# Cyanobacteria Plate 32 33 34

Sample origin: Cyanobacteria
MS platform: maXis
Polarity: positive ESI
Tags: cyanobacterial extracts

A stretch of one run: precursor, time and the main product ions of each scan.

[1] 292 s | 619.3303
123.1204 = 138, 137.0455 = 574, 165.0907 = 130, 289.9399 = 136,
331.1883 = 169, 332.2221 = 151, 337.1088 = 145, 455.9857 = 134,
475.9936 = 298, 477.9897 = 339, 519.2332 = 143, 540.0035 = 194,
619.3342 = 1000

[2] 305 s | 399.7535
120.0801 = 43, 173.0276 = 48, 183.1854 = 76, 188.0528 = 247,
189.0510 = 60, 205.0791 = 111, 207.0857 = 61, 239.2295 = 43,
296.2955 = 1000, 297.2955 = 134, 383.2394 = 141, 399.7571 = 133

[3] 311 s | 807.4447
186.1515 = 67, 293.2125 = 64, 315.1949 = 40, 325.0970 = 50,
327.1810 = 61, 466.1782 = 50, 577.2881 = 54, 581.3137 = 53,
680.3814 = 163, 804.4464 = 44, 805.4204 = 82, 807.4429 = 1000

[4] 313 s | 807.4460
154.1258 = 29, 466.1740 = 46, 480.1876 = 63, 549.2831 = 28,
550.2629 = 44, 581.3126 = 59, 649.3373 = 60, 680.3814 = 117,
803.4344 = 29, 804.4542 = 32, 805.4216 = 57, 805.4682 = 32,
807.4429 = 1000

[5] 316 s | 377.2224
138.0903 = 105, 154.1228 = 170, 170.1153 = 133, 173.0300 = 160,
188.0535 = 1000, 189.0563 = 217, 205.0790 = 141, 277.1895 = 97,
280.1717 = 111, 309.2177 = 105, 362.7079 = 952, 363.2104 = 593,
363.7103 = 177, 364.2046 = 100

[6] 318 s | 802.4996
798.5530 = 212, 799.5389 = 174, 802.4981 = 1000

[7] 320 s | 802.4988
136.0616 = 173, 798.5492 = 98, 799.4857 = 102, 799.5402 = 306,
802.5000 = 1000

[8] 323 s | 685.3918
201.0712 = 59, 685.3906 = 1000

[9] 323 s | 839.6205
341.2480 = 40, 579.2780 = 40, 839.6208 = 1000

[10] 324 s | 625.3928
133.0850 = 5, 199.0929 = 7, 371.1641 = 6, 553.2951 = 5,
605.4151 = 9, 622.0273 = 14, 622.4413 = 17, 623.0302 = 7,
623.4424 = 9, 625.3929 = 1000

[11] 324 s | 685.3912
684.4603 = 85, 685.3922 = 1000

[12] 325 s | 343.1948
105.0323 = 57, 163.0773 = 99, 174.0656 = 86, 227.1007 = 87,
233.0698 = 55, 251.0812 = 85, 277.1015 = 73, 343.1961 = 1000
